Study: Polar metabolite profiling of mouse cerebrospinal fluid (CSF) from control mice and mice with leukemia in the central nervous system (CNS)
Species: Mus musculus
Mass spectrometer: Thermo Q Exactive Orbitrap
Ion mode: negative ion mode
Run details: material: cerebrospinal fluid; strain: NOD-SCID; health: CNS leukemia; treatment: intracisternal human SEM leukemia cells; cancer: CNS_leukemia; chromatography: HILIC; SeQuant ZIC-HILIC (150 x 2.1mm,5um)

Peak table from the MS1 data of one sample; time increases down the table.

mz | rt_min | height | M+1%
225.997 | 5.39 | 2.4e6 | -
243.990 | 5.39 | 1.8e6 | -
87.995 | 5.42 | 4.8e6 | -
156.001 | 5.42 | 4.0e6 | -
232.986 | 5.42 | 3.6e6 | -
228.008 | 5.44 | 2.7e6 | -
278.999 | 5.44 | 1.9e6 | -
306.843 | 5.46 | 6.8e5 | -
305.970 | 5.47 | 5.6e6 | -
226.009 | 5.47 | 3.1e6 | -
123.986 | 5.47 | 3.1e6 | -
261.592 | 5.49 | 1.4e6 | -
194.011 | 5.50 | 3.7e6 | -
177.979 | 5.50 | 3.5e6 | -
229.016 | 5.50 | 2.6e6 | -
302.015 | 5.50 | 1.7e6 | -
395.175 | 5.52 | 5.9e6 | -
394.751 | 5.52 | 5.3e6 | -
111.994 | 5.52 | 4.1e6 | -
201.021 | 5.52 | 3.9e6 | -
184.023 | 5.52 | 2.7e6 | -
261.990 | 5.52 | 2.4e6 | -
394.871 | 5.52 | 1.8e6 | -
258.028 | 5.52 | 1.8e6 | -
154.996 | 5.55 | 5.2e6 | -
262.983 | 5.55 | 2.0e6 | -
309.993 | 5.55 | 1.3e6 | -
228.979 | 5.58 | 5.5e6 | -
164.018 | 5.58 | 5.4e6 | -
257.872 | 5.58 | 4.6e6 | -
88.105 | 5.58 | 3.4e6 | -
88.107 | 5.58 | 3.4e6 | -
345.002 | 5.58 | 2.9e6 | -
91.700 | 5.58 | 2.1e6 | -
791.017 | 5.60 | 5.7e6 | -
88.108 | 5.60 | 2.5e6 | -
322.989 | 5.60 | 2.1e6 | -
88.988 | 5.63 | 2.0e6 | -
261.973 | 5.66 | 5.2e6 | -
138.989 | 5.66 | 2.9e6 | -
261.989 | 5.66 | 1.9e6 | -
306.843 | 5.67 | 7.6e5 | -
395.170 | 5.68 | 5.2e6 | -
262.989 | 5.68 | 4.6e6 | -
278.984 | 5.68 | 3.7e6 | -
229.993 | 5.68 | 2.6e6 | -
256.974 | 5.68 | 2.2e6 | -
394.755 | 5.71 | 6.2e6 | -
257.963 | 5.71 | 6.2e6 | -
257.872 | 5.71 | 4.9e6 | -
214.987 | 5.71 | 4.5e6 | -
175.010 | 5.71 | 4.3e6 | -
306.967 | 5.71 | 4.3e6 | -
229.016 | 5.71 | 3.6e6 | -
258.096 | 5.71 | 2.1e6 | -
232.986 | 5.73 | 4.3e6 | -
123.994 | 5.73 | 3.3e6 | -
153.989 | 5.73 | 3.0e6 | -
111.994 | 5.73 | 2.4e6 | -
232.993 | 5.73 | 2.3e6 | -
123.986 | 5.73 | 2.1e6 | -
225.997 | 5.73 | 2.1e6 | -
561.992 | 5.75 | 1.5e6 | -
689.027 | 5.75 | 1.3e6 | -
139.023 | 5.76 | 2.3e6 | -
112.987 | 5.76 | 1.8e6 | -
257.936 | 5.76 | 1.8e6 | -
478.926 | 5.76 | 1.5e6 | -
319.004 | 5.78 | 2.8e6 | -
164.989 | 5.79 | 2.3e6 | -
302.014 | 5.79 | 1.7e6 | -
183.087 | 5.81 | 4.4e6 | -
394.916 | 5.81 | 2.4e6 | -
306.055 | 5.81 | 1.9e6 | -
279.991 | 5.81 | 1.7e6 | -
259.046 | 5.81 | 1.6e6 | -
198.015 | 5.84 | 3.0e6 | -
156.001 | 5.84 | 2.0e6 | -
243.990 | 5.84 | 9.0e5 | -
306.843 | 5.84 | 7.9e5 | -
316.041 | 5.87 | 2.0e6 | -
246.023 | 5.87 | 1.9e6 | -
229.993 | 5.87 | 1.4e6 | -
258.976 | 5.87 | 1.1e6 | -
92.043 | 5.89 | 4.4e6 | -
87.009 | 5.89 | 2.3e6 | -
394.893 | 5.89 | 1.1e6 | -
226.008 | 5.89 | 7.5e5 | -
189.058 | 5.92 | 2.7e6 | -
394.763 | 5.92 | 2.4e6 | -
246.067 | 5.92 | 1.5e6 | -
241.036 | 5.94 | 2.3e6 | -
148.994 | 5.95 | 2.8e6 | -
89.047 | 5.95 | 1.5e6 | -
395.057 | 5.95 | 9.1e5 | -
335.017 | 5.97 | 1.4e6 | -
178.992 | 5.97 | 3.8e6 | -
103.040 | 5.97 | 3.0e6 | -
395.016 | 5.97 | 2.0e6 | -
307.004 | 5.97 | 1.7e6 | -
